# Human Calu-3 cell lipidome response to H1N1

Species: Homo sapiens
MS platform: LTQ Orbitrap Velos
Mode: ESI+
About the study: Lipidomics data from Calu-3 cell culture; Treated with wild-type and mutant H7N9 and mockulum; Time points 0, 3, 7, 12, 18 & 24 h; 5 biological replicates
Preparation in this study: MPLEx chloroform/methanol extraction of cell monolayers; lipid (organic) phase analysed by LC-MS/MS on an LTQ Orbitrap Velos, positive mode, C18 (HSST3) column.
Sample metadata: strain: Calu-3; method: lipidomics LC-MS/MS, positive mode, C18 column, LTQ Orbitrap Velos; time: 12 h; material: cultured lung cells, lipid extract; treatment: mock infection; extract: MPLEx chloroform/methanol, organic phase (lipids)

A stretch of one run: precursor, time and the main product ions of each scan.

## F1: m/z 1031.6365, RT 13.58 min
975.4724(9999)
974.4949(4411)
976.4819(2544)
919.4254(1221)
1013.5608(1105)
918.4508(757)
1002.4991(503)
529.2333(496)
1014.7440(394)
988.3673(346)
970.8993(284)
545.3341(277)
527.1882(271)
531.0363(263)

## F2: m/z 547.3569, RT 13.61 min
375.1674(9999)
431.2294(5088)
376.1631(3961)
409.3831(2574)
208.2363(2457)
392.8361(2430)
270.9502(2328)
133.0865(2283)
187.2299(2266)
139.9019(2191)
486.0543(2140)
269.9331(2114)
428.4041(2110)
200.8439(1909)

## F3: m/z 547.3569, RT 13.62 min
487.2683(9999)
530.4703(5356)
529.4681(1512)
488.5703(586)
536.3912(391)

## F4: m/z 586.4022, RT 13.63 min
526.3160(9999)
525.2620(5068)
569.4497(4841)
487.3301(4541)
527.3463(2293)
568.3839(1980)
545.3914(1017)
530.2777(593)
550.4163(545)
431.2666(489)
577.5452(445)
544.3519(432)
528.5197(357)
529.1763(296)

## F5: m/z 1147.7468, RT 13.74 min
1104.9984(9999)
853.3635(8855)
1129.4028(8841)
991.5719(7581)
1138.3380(5771)
639.5457(5495)
791.6250(5430)
1106.5688(4985)
1125.1252(4804)
531.0082(4337)
1122.0709(3794)
1100.9938(3783)
757.6698(3696)
541.1379(3490)

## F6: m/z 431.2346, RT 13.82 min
98.9842(9999)
375.1718(9882)
208.9528(4057)
319.1090(2990)
210.9499(1848)
320.9182(671)
318.9209(442)
431.2348(429)
263.0479(279)
413.0774(226)

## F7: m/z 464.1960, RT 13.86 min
447.1230(9999)
256.9834(1969)
408.1241(1234)
257.9816(665)
270.2999(241)
407.2182(220)
297.1507(210)

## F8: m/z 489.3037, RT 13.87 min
377.1772(9999)
376.1745(5722)
320.1124(1880)
321.1147(1745)
433.2399(1321)
375.1714(1056)
319.1080(563)
432.2368(363)
184.0721(246)

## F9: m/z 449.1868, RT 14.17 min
117.0101(9999)
147.0205(4411)
243.0179(4194)
161.0360(4099)
165.0309(2462)
393.1126(2438)
179.0467(2275)
337.0492(2085)
162.0395(1913)
163.0405(1388)
149.0361(1354)
336.0476(1218)
213.0072(1154)
97.0050(824)

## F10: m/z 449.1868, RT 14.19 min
393.0995(9999)
242.9561(9350)
392.1071(2829)
417.1510(2320)
146.9506(671)
431.2082(435)
391.0829(370)
337.0690(269)
164.9456(207)

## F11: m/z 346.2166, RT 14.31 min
207.0586(9999)
311.1489(7719)
328.2641(1088)
286.0548(934)
233.1473(660)
304.1019(581)
329.2385(539)
302.1416(534)
205.1396(419)
272.2979(333)
305.1213(255)
117.1377(201)

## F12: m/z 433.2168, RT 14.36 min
98.9841(9999)
210.9496(3032)
208.9527(2097)
193.1008(1056)
320.9183(541)
322.9155(366)
212.9467(310)
105.0336(280)

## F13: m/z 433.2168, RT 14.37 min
320.8806(9999)
322.8902(7924)
415.2390(4218)
309.1288(1899)
377.2164(1450)
318.8983(1350)
104.9695(1252)
210.9127(1108)
337.1342(682)
208.8740(561)
313.1382(412)
321.8537(406)
376.0680(354)
320.0843(338)

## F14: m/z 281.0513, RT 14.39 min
263.1765(9999)
245.2460(2044)
179.0583(1240)
239.0437(871)
197.2093(651)
199.2282(547)
193.0272(512)
207.1526(465)
123.1595(462)
160.9385(412)
189.0786(406)
220.9799(380)
264.2755(373)
219.2064(370)

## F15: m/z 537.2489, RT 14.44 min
300.0616(9999)
149.0446(9696)
299.0609(8510)
416.0363(7655)
282.0508(7333)
281.0506(7035)
344.9752(2397)
345.9764(2196)
360.0296(1871)
167.0551(1738)
150.0429(1627)
415.0349(1598)
221.0835(1587)
222.0854(919)

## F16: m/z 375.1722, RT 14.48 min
319.0663(9999)
279.0401(330)
223.0175(303)
357.0850(270)
263.0813(268)

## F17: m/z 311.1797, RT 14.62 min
207.0807(9999)
233.1482(5737)
181.0724(2822)
293.1958(1953)
205.1255(732)
129.0660(632)
251.1630(622)
105.0958(443)
283.2808(398)
117.1105(384)
255.2652(369)
135.0575(355)
193.1039(325)
294.2375(316)

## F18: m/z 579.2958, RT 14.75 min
117.0099(9999)
433.1527(5454)
465.1789(5283)
387.1919(4384)
359.0797(2206)
331.1292(1935)
523.1077(1566)
377.0904(1507)
415.1431(1192)
122.0712(984)
409.1150(904)
493.0842(534)
337.0220(466)
515.3340(460)

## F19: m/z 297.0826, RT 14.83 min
279.1823(9999)
281.0146(9037)
219.1098(1914)
261.2374(538)
181.0158(356)
169.0852(253)
251.1940(251)
205.0977(217)

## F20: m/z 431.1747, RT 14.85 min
431.1726(9999)
335.1284(7270)
375.0923(6606)
271.1742(2905)
318.9681(1924)
320.9066(1138)
279.0822(1122)
215.1115(1084)
241.1580(1074)
353.2233(581)
243.0845(422)
223.0945(253)
159.1218(202)
213.1906(198)

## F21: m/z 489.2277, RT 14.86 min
433.2374(9999)
471.3533(3457)
432.2020(2423)
472.3722(1433)
444.3454(1110)
400.9658(881)
377.1874(846)
480.7675(771)
376.3001(721)
431.2935(696)
443.2995(696)
353.3159(680)
453.2968(659)
430.2112(473)

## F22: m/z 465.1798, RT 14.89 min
433.1691(9999)
387.2296(6669)
409.1264(2164)
447.3333(539)
331.1973(385)
377.0993(321)
448.3157(224)

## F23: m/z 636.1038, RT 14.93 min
618.4756(9999)
619.4150(2206)
600.2044(591)
601.1452(483)
617.4120(345)

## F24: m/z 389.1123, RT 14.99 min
333.1017(9999)
149.0225(1382)
277.0389(1274)
371.2950(767)
251.2949(597)
358.7457(590)
237.0850(561)
161.8161(544)
188.0838(543)
203.7636(518)

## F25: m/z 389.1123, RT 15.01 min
333.1382(9999)
371.3237(4235)
345.1686(1577)
343.2706(936)
259.1877(850)
312.9259(798)
332.0729(798)
372.2778(762)
361.3919(647)
329.2115(520)
255.2629(514)
206.1410(455)
311.1962(427)
348.0617(420)

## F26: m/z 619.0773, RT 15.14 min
601.0733(9999)
602.1671(1317)
559.0931(933)
583.2637(779)
557.2133(696)
534.1790(603)
479.1859(501)
483.2794(488)
155.0694(450)
537.3807(429)
587.8235(404)
574.5270(375)
575.3797(356)
343.3108(320)

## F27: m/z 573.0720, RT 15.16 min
184.0256(9999)
555.4755(9057)
554.5474(4404)
511.4508(3485)
291.2554(3164)
556.4343(2383)
447.2850(2380)
513.4768(2258)
517.3019(2127)
564.8188(1986)
529.6657(1847)
512.5189(1666)
185.0446(1448)
485.4450(1389)

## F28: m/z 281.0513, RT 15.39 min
263.1899(9999)
221.1687(4735)
235.2125(1676)
245.2874(1300)
109.1202(810)
169.1286(799)
163.1245(725)
225.1080(640)
125.0990(601)
97.0759(554)
209.2634(531)
178.1196(510)
265.1087(453)
189.2008(400)

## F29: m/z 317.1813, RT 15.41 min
118.0125(9999)
116.9915(8129)
299.1654(3947)
119.0322(2417)
194.0628(1743)
195.0684(1728)
193.0301(942)
196.0714(745)
197.0576(597)
271.2817(362)
121.0861(357)
106.1321(280)
239.0661(266)
122.1330(259)

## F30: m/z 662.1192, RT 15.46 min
198.1121(9999)
170.1173(5507)
547.0555(1083)
95.0854(305)

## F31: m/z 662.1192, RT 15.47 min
198.0463(9999)
170.0277(1623)
617.4160(735)
645.3932(684)
564.6223(547)
643.6754(475)
602.1631(458)
575.0494(431)
644.4645(429)
652.8008(374)
618.6347(353)
481.3047(318)
483.2997(311)
569.5652(305)

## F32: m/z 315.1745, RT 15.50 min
117.0285(9999)
193.0170(2126)
297.2117(1410)
195.0191(745)
121.0100(299)

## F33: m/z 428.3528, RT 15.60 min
318.8962(9999)
270.2127(1150)
208.9426(968)
341.1097(841)
269.2482(747)
410.2775(718)
411.1852(422)
309.3170(393)
343.2397(340)
369.3925(324)
370.8407(268)
300.2775(225)
372.3625(223)
393.2639(213)

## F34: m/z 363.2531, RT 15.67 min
247.0709(9999)
345.1968(2697)
265.1845(2339)
99.0608(2257)
149.0368(1366)
195.1585(1204)
303.1348(682)
177.0204(551)
133.0380(394)
346.0832(393)
246.1812(369)
319.0699(352)
301.3316(283)
307.1483(273)

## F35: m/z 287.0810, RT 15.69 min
177.0125(9999)
269.2208(1290)
251.2418(474)
244.9732(403)
259.1034(393)
270.2286(324)
125.0506(295)
215.1828(292)
97.0362(263)
241.0976(256)
217.2352(217)
169.0825(212)
213.2220(203)

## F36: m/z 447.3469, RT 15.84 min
327.1994(9999)
391.0979(8646)
289.2036(6448)
429.2797(2950)
141.1291(2907)
335.1481(2581)
431.0630(2270)
307.1587(1224)
386.9741(1107)
430.1916(901)
207.1209(871)
419.3447(670)
402.9914(587)
209.1389(532)

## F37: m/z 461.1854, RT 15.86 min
321.0286(9999)
147.0204(9413)
377.0901(4550)
165.0308(2822)
244.9974(1575)
405.1201(1422)
175.0523(1374)
175.0153(1301)
241.0622(1103)
193.0623(1048)
349.0610(923)
147.1161(348)
151.1292(329)
166.1633(309)

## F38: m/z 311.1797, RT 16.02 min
233.0836(9999)
205.0555(2193)
181.0194(1492)
293.2445(1398)
105.1269(1315)
207.1399(1182)
167.0414(1166)
219.1175(735)
151.1877(617)
193.1500(537)
275.1812(429)
155.0114(219)
143.1119(204)

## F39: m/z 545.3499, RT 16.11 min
527.3757(9999)
485.0439(4751)
486.1054(3239)
528.3484(2673)
459.9826(1450)
487.2058(1385)
441.3208(986)
489.3494(931)
536.4432(871)
509.9428(846)
513.0870(809)
517.5086(765)
461.0588(760)
514.0643(722)

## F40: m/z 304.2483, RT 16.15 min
212.2373(9999)
91.0543(6772)
193.0127(3061)
215.1279(1940)
164.9213(1828)
244.9429(1787)
224.9771(1358)
128.9534(1216)

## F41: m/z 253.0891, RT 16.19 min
235.2010(9999)
210.9942(4101)
195.0494(3801)
193.1196(3383)
175.0703(1282)
217.2376(1146)
59.0604(1033)
197.1488(945)
151.1730(942)
209.1972(627)
176.9894(616)
137.1655(537)
169.0934(534)
153.1488(426)

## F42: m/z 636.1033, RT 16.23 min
619.2239(9999)
618.5933(9023)
601.1451(5790)
580.2792(3152)
550.9739(2024)
579.3968(1503)
617.6528(1156)
575.4917(1025)
591.9788(848)
627.9979(734)
559.6607(550)
607.0455(489)
573.1519(484)
609.3983(430)

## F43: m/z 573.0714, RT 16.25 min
555.4106(9999)
511.2220(5312)
554.4159(2651)
513.4523(2469)
556.4912(2258)
529.3412(1918)
488.2281(1715)
512.3468(1598)
564.0959(1163)
184.0161(1094)
517.0743(1070)
426.3862(1008)
474.9857(782)
565.1240(752)

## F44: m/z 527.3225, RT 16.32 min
510.2924(9999)
191.0514(4506)
454.1297(4382)
398.1008(4050)
509.4259(1448)
484.2316(465)
467.2253(249)
469.3421(237)
518.3474(204)
471.2136(204)

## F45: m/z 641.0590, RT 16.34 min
584.3138(9999)
585.3372(3154)
597.0743(1647)
580.7621(1444)
623.2197(1312)
622.4186(1049)
556.1114(1031)
435.0821(967)
581.9079(928)
583.1960(901)
537.2828(898)
385.1012(783)
470.2358(716)
529.2742(669)

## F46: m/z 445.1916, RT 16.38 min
389.1438(9999)
445.1862(9979)
335.1599(6742)
271.1818(3520)
241.1762(2308)
333.0679(1651)
279.0821(1244)
215.0692(1136)
353.1484(668)
243.2219(478)
158.9982(373)
429.1032(276)
427.3663(250)

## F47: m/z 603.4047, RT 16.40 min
545.3936(9999)
518.3961(3288)
585.2335(903)
586.4199(758)
544.4802(295)
543.2077(251)
493.2165(250)

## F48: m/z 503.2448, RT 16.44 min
486.3292(9999)
485.3001(6000)
297.1027(2447)
362.2721(2257)
443.1175(1418)
494.7224(1199)
447.1533(1089)
367.4449(972)
446.2668(817)
445.0110(814)
471.3824(806)
415.0719(773)
251.2009(762)
281.0516(679)

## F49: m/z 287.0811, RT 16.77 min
176.9971(9999)
269.0782(2834)
270.2191(732)
227.0119(571)
259.2659(338)
199.2527(276)
272.1524(267)
173.1860(265)
241.1350(227)
217.1791(204)

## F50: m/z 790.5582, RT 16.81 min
773.5477(9999)
605.5809(9521)
591.3470(4052)
729.7037(536)
603.8553(426)
730.5229(419)
692.7061(357)
772.5555(348)
397.3672(327)
754.6766(241)
353.1701(227)
774.2092(222)
703.4490(212)
309.1616(206)

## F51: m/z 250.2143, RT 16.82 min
232.1973(9999)
233.2242(5162)
208.1205(3137)
147.1816(1787)
194.1406(1653)
231.0053(1399)
204.1001(1268)
192.1686(1092)
154.9933(1088)
178.0894(1040)
163.9933(978)
207.2418(828)
154.0866(750)
214.1712(630)

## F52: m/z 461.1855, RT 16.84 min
433.1616(9999)
405.1445(1268)
335.1680(1055)
271.1750(345)
377.1044(222)

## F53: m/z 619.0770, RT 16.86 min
601.0687(9999)
573.1027(5497)
155.0374(1027)
601.7604(230)

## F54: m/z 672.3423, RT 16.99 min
655.3726(9999)
654.3273(1153)
612.0788(514)
627.9290(457)
616.4949(416)
637.2766(375)
587.3996(373)
617.1782(326)
636.1624(290)
598.3364(267)

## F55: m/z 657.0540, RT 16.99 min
657.0521(9999)
544.1920(3227)
600.2558(3139)
601.2571(2232)
545.1956(1767)
364.1749(1466)
363.1711(1256)
543.1872(998)
365.1775(760)
181.0260(471)
599.2458(398)
420.7443(293)
307.1065(286)
280.9940(284)

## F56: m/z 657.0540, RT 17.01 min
600.2827(9999)
601.2817(2738)
599.2961(1337)
639.4924(871)
638.6687(377)
572.0978(354)
645.1664(349)
544.3110(322)
597.2509(279)
568.1078(242)

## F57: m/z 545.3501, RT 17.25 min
146.9816(9999)
486.2665(7055)
340.2921(4775)
339.2888(1317)
485.2610(838)
147.9857(666)
362.2795(363)
104.1065(240)
461.0194(235)
359.0703(224)
337.7105(219)
301.0779(218)
435.8413(214)
140.9327(204)

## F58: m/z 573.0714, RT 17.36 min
555.3931(9999)
554.3633(9900)
184.0761(8522)
517.1348(4574)
556.2710(4343)
511.2610(3647)
512.3980(3288)
513.1642(2508)
441.4401(1825)
529.2698(1618)
467.1151(1531)
485.2215(1499)
373.2931(1444)
564.1025(1439)

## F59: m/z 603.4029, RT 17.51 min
518.3051(9999)
545.5693(4312)
543.2317(1892)
598.6044(1193)
585.3632(1186)
594.5168(1034)
319.3084(981)
544.9105(957)
572.8589(742)
149.0809(740)
500.7154(612)
499.0056(596)
442.3232(587)
559.0532(580)

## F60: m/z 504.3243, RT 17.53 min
487.2952(9999)
486.2894(2732)
363.2594(2556)
445.3136(514)
